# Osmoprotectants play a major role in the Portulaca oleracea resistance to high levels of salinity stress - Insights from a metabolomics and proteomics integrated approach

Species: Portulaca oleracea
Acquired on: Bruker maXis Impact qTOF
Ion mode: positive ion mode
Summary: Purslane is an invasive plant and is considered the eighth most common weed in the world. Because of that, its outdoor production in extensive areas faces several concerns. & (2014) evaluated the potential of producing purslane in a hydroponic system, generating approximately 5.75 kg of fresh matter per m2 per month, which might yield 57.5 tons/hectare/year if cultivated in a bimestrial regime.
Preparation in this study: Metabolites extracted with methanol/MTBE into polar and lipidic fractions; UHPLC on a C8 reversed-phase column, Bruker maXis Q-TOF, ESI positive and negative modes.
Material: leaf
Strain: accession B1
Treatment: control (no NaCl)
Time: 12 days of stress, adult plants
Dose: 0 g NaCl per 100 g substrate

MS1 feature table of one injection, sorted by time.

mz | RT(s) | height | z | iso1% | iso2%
816.598 | 833 | 9.1e2 | 3 | 94 | -
397.275 | 833 | 8.3e2 | - | - | -
836.614 | 833 | 1.0e3 | - | - | -
781.063 | 833 | 9.2e2 | - | - | -
424.899 | 833 | 9.0e2 | - | - | -
758.557 | 833 | 8.8e2 | - | - | -
471.800 | 834 | 9.3e2 | - | - | -
681.499 | 834 | 1.2e3 | - | - | -
926.171 | 835 | 9.7e2 | - | - | -
1013.235 | 835 | 8.4e2 | - | - | -
310.204 | 835 | 8.2e2 | - | - | -
297.245 | 836 | 1.3e3 | - | - | -
509.852 | 836 | 1.3e3 | - | - | -
836.280 | 836 | 9.4e2 | - | - | -
855.628 | 836 | 8.8e2 | - | - | -
834.597 | 838 | 9.6e2 | - | - | -
481.502 | 838 | 1.2e3 | - | - | -
954.691 | 838 | 9.6e2 | 1 | 82 | -
739.212 | 838 | 8.1e2 | 3 | 156 | -
523.868 | 839 | 1.1e3 | - | - | -
751.543 | 839 | 9.6e2 | - | - | -
353.270 | 839 | 8.4e2 | - | - | -
817.613 | 840 | 1.2e3 | 1 | 68 | -
871.581 | 840 | 1.0e3 | - | - | -
503.484 | 840 | 9.8e2 | - | - | -
424.898 | 840 | 9.4e2 | - | - | -
814.666 | 840 | 1.5e3 | - | - | -
421.481 | 840 | 1.1e3 | - | - | -
533.534 | 841 | 9.1e2 | - | - | -
850.844 | 841 | 8.7e2 | - | - | -
777.904 | 841 | 8.3e2 | - | - | -
371.106 | 841 | 8.2e2 | - | - | -
833.591 | 842 | 1.1e3 | - | - | -
344.231 | 842 | 1.1e3 | - | - | -
654.624 | 842 | 1.0e3 | - | - | -
842.729 | 842 | 9.4e2 | - | - | -
378.903 | 842 | 8.3e2 | - | - | -
722.523 | 842 | 8.2e2 | - | - | -
623.037 | 843 | 1.1e3 | - | - | -
664.468 | 843 | 9.2e2 | - | - | -
1024.845 | 843 | 7.9e2 | - | - | -
954.693 | 844 | 8.5e2 | - | - | -
836.280 | 844 | 8.0e2 | - | - | -
700.514 | 844 | 1.1e3 | - | - | -
361.031 | 844 | 8.3e2 | - | - | -
630.586 | 845 | 1.1e3 | - | - | -
369.355 | 845 | 9.3e2 | - | - | -
308.196 | 845 | 1.0e3 | - | - | -
720.198 | 846 | 8.9e2 | 3 | 74 | -
839.107 | 846 | 8.8e2 | - | - | -
817.269 | 847 | 8.6e2 | - | - | -
758.228 | 847 | 1.1e3 | - | - | -
550.633 | 847 | 9.9e2 | - | - | -
809.585 | 848 | 9.6e2 | - | - | -
410.389 | 848 | 8.8e2 | - | - | -
659.579 | 848 | 8.2e2 | - | - | -
430.915 | 849 | 1.3e3 | - | - | -
1521.984 | 849 | 1.1e3 | - | - | -
300.932 | 849 | 8.6e2 | - | - | -
654.336 | 849 | 8.2e2 | - | - | -
675.553 | 849 | 9.4e2 | - | - | -
664.474 | 849 | 9.2e2 | - | - | -
933.354 | 850 | 9.4e2 | - | - | -
758.554 | 850 | 9.2e2 | - | - | -
984.213 | 850 | 1.0e3 | - | - | -
299.260 | 850 | 9.4e2 | - | - | -
874.976 | 850 | 9.2e2 | - | - | -
810.086 | 850 | 8.8e2 | - | - | -
955.193 | 851 | 1.1e3 | - | - | -
693.500 | 851 | 9.8e2 | - | - | -
361.031 | 851 | 9.6e2 | - | - | -
388.259 | 851 | 9.4e2 | - | - | -
797.250 | 851 | 8.0e2 | - | - | -
471.800 | 851 | 1.1e3 | - | - | -
1012.733 | 851 | 8.2e2 | 2 | 120 | -
723.022 | 852 | 1.0e3 | - | - | -
664.468 | 852 | 1.0e3 | - | - | -
495.835 | 853 | 8.9e2 | - | - | -
741.600 | 853 | 9.3e2 | - | - | -
751.543 | 854 | 9.8e2 | - | - | -
308.197 | 854 | 9.2e2 | - | - | -
836.281 | 854 | 8.8e2 | - | - | -
388.258 | 856 | 9.1e2 | - | - | -
1012.736 | 856 | 8.0e2 | - | - | -
423.003 | 856 | 9.2e2 | - | - | -
290.186 | 856 | 8.3e2 | - | - | -
923.020 | 857 | 1.7e3 | - | - | -
438.383 | 857 | 9.8e2 | - | - | -
344.231 | 857 | 8.7e2 | - | - | -
758.558 | 858 | 1.1e3 | - | - | -
505.858 | 858 | 9.0e2 | - | - | -
623.036 | 858 | 8.2e2 | - | - | -
739.876 | 858 | 8.8e2 | - | - | -
424.900 | 859 | 1.1e3 | - | - | -
722.520 | 859 | 8.2e2 | - | - | -
926.174 | 859 | 8.0e2 | - | - | -
758.227 | 860 | 1.1e3 | - | - | -
867.627 | 860 | 1.0e3 | - | - | -
535.549 | 860 | 8.6e2 | - | - | -
838.606 | 860 | 1.0e3 | 2 | 82 | -
914.006 | 860 | 8.2e2 | - | - | -
377.330 | 862 | 8.0e2 | - | - | -
780.563 | 862 | 1.1e3 | 2 | 105 | -
816.932 | 863 | 1.2e3 | - | - | -
700.514 | 863 | 9.7e2 | 3 | 79 | -
913.672 | 863 | 7.9e2 | - | - | -
471.799 | 863 | 1.2e3 | - | - | -
758.891 | 863 | 1.1e3 | - | - | -
310.205 | 863 | 1.0e3 | - | - | -
1013.801 | 864 | 1.2e3 | - | - | -
836.280 | 864 | 9.0e2 | - | - | -
369.354 | 865 | 1.1e3 | - | - | -
719.862 | 865 | 8.3e2 | - | - | -
1030.781 | 865 | 8.2e2 | - | - | -
445.382 | 866 | 9.7e2 | - | - | -
797.586 | 866 | 9.4e2 | - | - | -
766.656 | 866 | 9.2e2 | - | - | -
325.205 | 866 | 8.7e2 | - | - | -
1070.777 | 866 | 8.1e2 | - | - | -
1029.776 | 867 | 1.0e3 | - | - | -
470.336 | 867 | 9.7e2 | - | - | -
855.629 | 867 | 9.1e2 | - | - | -
509.852 | 867 | 8.1e2 | - | - | -
758.558 | 867 | 8.2e2 | - | - | -
693.500 | 868 | 7.9e2 | - | - | -
739.544 | 869 | 1.1e3 | - | - | -
871.757 | 869 | 1.7e3 | - | - | -
681.167 | 869 | 9.6e2 | - | - | -
816.934 | 869 | 8.1e2 | - | - | -
751.542 | 869 | 7.8e2 | - | - | -
781.064 | 870 | 1.1e3 | - | - | -
777.903 | 870 | 8.0e2 | - | - | -
1013.237 | 870 | 8.3e2 | - | - | -
1014.805 | 871 | 8.8e2 | - | - | -
718.589 | 871 | 8.1e2 | - | - | -
623.459 | 871 | 8.0e2 | - | - | -
424.900 | 871 | 8.9e2 | - | - | -
327.081 | 871 | 8.8e2 | - | - | -
339.348 | 872 | 1.5e3 | - | - | -
797.920 | 872 | 9.4e2 | - | - | -
378.904 | 872 | 9.0e2 | - | - | -
458.266 | 873 | 8.6e2 | - | - | -
955.191 | 873 | 8.0e2 | - | - | -
531.855 | 873 | 9.9e2 | - | - | -
299.261 | 873 | 8.6e2 | - | - | -
471.799 | 874 | 1.4e3 | - | - | -
489.810 | 874 | 1.1e3 | - | - | -
482.408 | 874 | 1.1e3 | - | - | -
623.036 | 874 | 9.3e2 | - | - | -
780.715 | 875 | 8.9e2 | - | - | -
700.513 | 875 | 8.1e2 | 3 | 129 | -
491.842 | 876 | 1.3e3 | - | - | -
522.601 | 876 | 9.0e2 | - | - | -
926.170 | 876 | 9.5e2 | - | - | -
664.470 | 877 | 1.1e3 | - | - | -
1029.772 | 877 | 9.7e2 | - | - | -
400.419 | 877 | 9.0e2 | - | - | -
1010.854 | 877 | 1.1e3 | - | - | -
388.258 | 877 | 9.8e2 | - | - | -
868.129 | 877 | 9.6e2 | - | - | -
925.670 | 878 | 1.0e3 | - | - | -
983.714 | 878 | 1.0e3 | - | - | -
470.337 | 878 | 9.8e2 | - | - | -
902.729 | 878 | 7.8e2 | - | - | -
550.633 | 879 | 1.0e3 | - | - | -
897.149 | 879 | 9.1e2 | - | - | -
751.541 | 879 | 7.9e2 | - | - | -
300.898 | 879 | 1.2e3 | - | - | -
536.548 | 879 | 8.3e2 | - | - | -
306.897 | 880 | 1.3e3 | - | - | -
758.892 | 880 | 1.1e3 | - | - | -
523.868 | 880 | 1.0e3 | - | - | -
1042.258 | 880 | 9.6e2 | - | - | -
308.197 | 880 | 8.1e2 | - | - | -
809.585 | 880 | 9.4e2 | - | - | -
722.522 | 880 | 9.3e2 | - | - | -
489.809 | 880 | 8.8e2 | - | - | -
908.861 | 880 | 7.8e2 | - | - | -
661.820 | 881 | 9.6e2 | - | - | -
896.649 | 881 | 8.7e2 | - | - | -
911.811 | 881 | 9.7e2 | - | - | -
424.900 | 882 | 9.4e2 | - | - | -
353.270 | 882 | 9.1e2 | - | - | -
325.203 | 882 | 1.1e3 | - | - | -
315.160 | 882 | 8.5e2 | - | - | -
445.380 | 883 | 8.5e2 | - | - | -
857.748 | 883 | 9.5e2 | - | - | -
701.618 | 884 | 1.5e3 | - | - | -
928.789 | 884 | 1.0e3 | - | - | -
855.627 | 884 | 8.9e2 | - | - | -
781.067 | 884 | 8.6e2 | - | - | -
954.693 | 884 | 8.3e2 | - | - | -
345.134 | 885 | 1.6e3 | - | - | -
856.745 | 885 | 1.3e3 | - | - | -
720.195 | 885 | 1.2e3 | - | - | -
399.393 | 885 | 1.0e3 | - | - | -
926.171 | 885 | 9.4e2 | - | - | -
644.602 | 885 | 8.3e2 | - | - | -
877.675 | 885 | 8.2e2 | - | - | -
642.807 | 885 | 7.9e2 | - | - | -
1012.734 | 885 | 9.1e2 | - | - | -
681.498 | 886 | 1.0e3 | 3 | 85 | -
587.363 | 886 | 9.2e2 | - | - | -
505.859 | 886 | 8.8e2 | - | - | -
839.613 | 886 | 8.0e2 | - | - | -
984.215 | 886 | 1.1e3 | - | - | -
780.715 | 886 | 9.4e2 | - | - | -
836.280 | 887 | 9.8e2 | - | - | -
955.194 | 887 | 8.4e2 | - | - | -
758.229 | 887 | 7.9e2 | 3 | 98 | -
355.014 | 887 | 8.0e2 | - | - | -
489.810 | 888 | 8.8e2 | - | - | -
696.662 | 889 | 1.8e3 | - | - | -
310.205 | 889 | 9.2e2 | - | - | -
378.904 | 889 | 8.6e2 | - | - | -
718.590 | 889 | 1.2e3 | - | - | -
739.877 | 889 | 1.0e3 | - | - | -
700.848 | 890 | 1.2e3 | - | - | -
399.392 | 891 | 1.0e3 | - | - | -
642.808 | 891 | 8.2e2 | - | - | -
894.326 | 892 | 7.8e2 | - | - | -
927.786 | 892 | 1.2e3 | - | - | -
720.196 | 892 | 8.6e2 | - | - | -
523.868 | 893 | 9.4e2 | - | - | -
470.337 | 893 | 9.0e2 | - | - | -
578.594 | 893 | 8.0e2 | - | - | -
471.799 | 893 | 1.3e3 | - | - | -
780.564 | 893 | 1.0e3 | 2 | 84 | -
535.549 | 894 | 1.3e3 | - | - | -
816.932 | 894 | 1.2e3 | - | - | -
818.730 | 894 | 1.2e3 | - | - | -
359.320 | 894 | 8.4e2 | - | - | -
983.714 | 894 | 8.3e2 | - | - | -
907.860 | 895 | 1.5e3 | - | - | -
430.915 | 895 | 9.5e2 | - | - | -
479.242 | 895 | 9.2e2 | - | - | -
954.691 | 895 | 8.4e2 | - | - | -
1042.760 | 895 | 8.0e2 | - | - | -
982.888 | 895 | 1.7e3 | - | - | -
777.904 | 895 | 1.0e3 | - | - | -
1003.817 | 895 | 1.0e3 | - | - | -
378.903 | 895 | 9.7e2 | - | - | -
928.791 | 895 | 9.3e2 | - | - | -
505.857 | 896 | 8.6e2 | - | - | -
897.153 | 897 | 1.0e3 | - | - | -
874.974 | 897 | 8.9e2 | - | - | -
758.892 | 897 | 1.2e3 | - | - | -
955.192 | 897 | 1.0e3 | - | - | -
531.856 | 897 | 8.0e2 | - | - | -
839.107 | 898 | 1.0e3 | - | - | -
806.730 | 898 | 1.0e3 | - | - | -
299.261 | 898 | 9.0e2 | - | - | -
768.715 | 898 | 7.8e2 | - | - | -
430.916 | 899 | 8.0e2 | - | - | -
758.556 | 899 | 1.0e3 | - | - | -
983.891 | 899 | 9.2e2 | - | - | -
308.196 | 899 | 8.1e2 | - | - | -
810.087 | 900 | 1.1e3 | - | - | -
816.934 | 901 | 9.9e2 | - | - | -
623.037 | 902 | 9.9e2 | - | - | -
867.627 | 902 | 1.2e3 | 2 | 79 | -
313.277 | 902 | 9.9e2 | - | - | -
797.252 | 902 | 9.6e2 | - | - | -
654.337 | 902 | 8.6e2 | - | - | -
844.746 | 903 | 1.5e3 | 1 | 65 | -
778.239 | 903 | 9.7e2 | - | - | -
1041.755 | 903 | 8.9e2 | - | - | -
489.810 | 903 | 8.6e2 | - | - | -
522.601 | 903 | 8.6e2 | - | - | -
953.802 | 904 | 8.4e2 | - | - | -
926.171 | 904 | 7.8e2 | - | - | -
1042.255 | 905 | 8.6e2 | - | - | -
871.774 | 905 | 8.6e2 | - | - | -
549.563 | 905 | 8.3e2 | - | - | -
865.675 | 906 | 1.0e3 | - | - | -
1013.234 | 906 | 8.7e2 | - | - | -
752.045 | 906 | 8.7e2 | - | - | -
1071.277 | 906 | 8.0e2 | - | - | -
468.394 | 907 | 9.8e2 | - | - | -
896.648 | 907 | 9.6e2 | - | - | -
482.410 | 907 | 8.2e2 | - | - | -
838.606 | 908 | 1.1e3 | - | - | -
300.897 | 908 | 9.4e2 | - | - | -
505.859 | 908 | 8.6e2 | - | - | -
308.196 | 908 | 8.3e2 | - | - | -
681.165 | 908 | 8.1e2 | - | - | -
855.628 | 908 | 1.1e3 | - | - | -
835.945 | 909 | 8.0e2 | - | - | -
638.686 | 909 | 1.1e3 | - | - | -
700.515 | 910 | 1.1e3 | - | - | -
664.469 | 910 | 1.0e3 | - | - | -
397.274 | 910 | 9.3e2 | - | - | -
719.861 | 910 | 8.9e2 | 3 | 92 | -
659.614 | 910 | 9.9e2 | - | - | -
932.872 | 911 | 1.5e3 | - | - | -
654.338 | 911 | 8.4e2 | - | - | -
781.065 | 912 | 9.0e2 | - | - | -
764.639 | 912 | 9.0e2 | 1 | 77 | -
444.380 | 912 | 8.1e2 | - | - | -
395.369 | 912 | 1.2e3 | - | - | -
367.116 | 912 | 1.1e3 | - | - | -
621.659 | 912 | 8.7e2 | - | - | -
751.542 | 913 | 1.1e3 | 2 | 69 | -
954.692 | 913 | 8.7e2 | - | - | -
882.761 | 913 | 8.6e2 | - | - | -
304.898 | 913 | 1.2e3 | - | - | -
933.875 | 913 | 1.1e3 | - | - | -
797.922 | 913 | 8.6e2 | - | - | -
810.085 | 914 | 1.1e3 | - | - | -
836.280 | 914 | 8.8e2 | - | - | -
722.521 | 914 | 8.8e2 | - | - | -
424.900 | 914 | 8.7e2 | - | - | -
687.612 | 914 | 7.9e2 | - | - | -
850.844 | 914 | 9.2e2 | - | - | -
586.566 | 914 | 9.1e2 | - | - | -
430.916 | 915 | 9.3e2 | - | - | -
486.310 | 915 | 8.0e2 | - | - | -
795.733 | 915 | 7.8e2 | - | - | -
509.854 | 916 | 9.6e2 | - | - | -
817.267 | 916 | 7.9e2 | - | - | -
739.545 | 917 | 1.0e3 | - | - | -
523.868 | 917 | 1.3e3 | - | - | -
700.848 | 917 | 8.8e2 | - | - | -
898.790 | 918 | 9.0e2 | - | - | -
659.615 | 918 | 7.9e2 | - | - | -
780.562 | 918 | 7.8e2 | - | - | -
894.696 | 918 | 1.7e3 | - | - | -
471.799 | 919 | 1.2e3 | - | - | -
654.337 | 919 | 8.1e2 | - | - | -
894.322 | 919 | 7.8e2 | - | - | -
303.312 | 919 | 1.0e3 | - | - | -
778.238 | 919 | 1.0e3 | - | - | -
359.319 | 920 | 8.6e2 | - | - | -
424.899 | 920 | 8.3e2 | - | - | -
522.600 | 920 | 7.8e2 | - | - | -
809.584 | 921 | 9.7e2 | - | - | -
325.204 | 921 | 9.0e2 | - | - | -
368.428 | 921 | 8.0e2 | - | - | -
324.155 | 921 | 1.3e3 | - | - | -
868.128 | 921 | 8.7e2 | - | - | -
739.209 | 921 | 8.4e2 | - | - | -
739.878 | 922 | 9.9e2 | - | - | -
308.196 | 922 | 9.7e2 | - | - | -
378.903 | 922 | 8.0e2 | - | - | -
797.586 | 923 | 9.6e2 | - | - | -
839.107 | 924 | 8.4e2 | - | - | -
778.573 | 924 | 9.9e2 | - | - | -
926.173 | 924 | 8.0e2 | - | - | -
933.016 | 924 | 8.6e2 | - | - | -
550.632 | 925 | 8.0e2 | - | - | -
758.558 | 925 | 8.4e2 | - | - | -
797.252 | 926 | 1.1e3 | - | - | -
984.214 | 926 | 9.3e2 | - | - | -
875.312 | 926 | 8.5e2 | - | - | -
654.336 | 926 | 8.2e2 | - | - | -
313.278 | 926 | 7.8e2 | - | - | -
700.849 | 926 | 9.6e2 | - | - | -
1013.233 | 926 | 9.5e2 | - | - | -
722.520 | 926 | 8.5e2 | - | - | -
913.672 | 926 | 8.3e2 | - | - | -
868.131 | 927 | 9.1e2 | - | - | -
903.740 | 927 | 1.7e3 | - | - | -
653.570 | 927 | 9.2e2 | - | - | -
308.197 | 927 | 8.6e2 | - | - | -
300.932 | 927 | 8.0e2 | - | - | -
479.243 | 927 | 8.0e2 | - | - | -
855.628 | 928 | 7.9e2 | - | - | -
751.542 | 928 | 1.2e3 | - | - | -
415.433 | 928 | 1.0e3 | - | - | -
818.730 | 929 | 1.6e3 | - | - | -
367.116 | 929 | 9.8e2 | - | - | -
798.804 | 930 | 8.1e2 | - | - | -
904.744 | 930 | 7.8e2 | - | - | -
832.745 | 930 | 1.2e3 | - | - | -
816.933 | 930 | 1.1e3 | - | - | -
758.227 | 930 | 7.9e2 | - | - | -
661.818 | 930 | 7.8e2 | - | - | -
308.197 | 931 | 8.0e2 | - | - | -
778.239 | 932 | 9.1e2 | - | - | -
682.655 | 932 | 1.4e3 | 1 | 62 | -
441.301 | 932 | 1.1e3 | - | - | -
758.891 | 932 | 1.1e3 | - | - | -
819.733 | 932 | 8.6e2 | - | - | -
368.428 | 932 | 8.0e2 | - | - | -
549.565 | 932 | 8.0e2 | - | - | -
801.753 | 933 | 1.6e3 | 1 | 58 | -
438.383 | 933 | 9.6e2 | - | - | -
325.203 | 933 | 9.2e2 | - | - | -
1042.835 | 933 | 1.1e3 | - | - | -
925.670 | 933 | 1.0e3 | 2 | 104 | -
388.257 | 933 | 8.7e2 | - | - | -
353.269 | 933 | 8.6e2 | - | - | -
1057.803 | 933 | 8.2e2 | - | - | -
839.107 | 933 | 7.8e2 | - | - | -
850.843 | 934 | 9.5e2 | - | - | -
642.807 | 934 | 8.2e2 | - | - | -
970.888 | 935 | 8.2e2 | 1 | 72 | -
489.810 | 935 | 1.1e3 | - | - | -
659.620 | 936 | 1.5e3 | - | - | -
461.366 | 936 | 1.3e3 | - | - | -
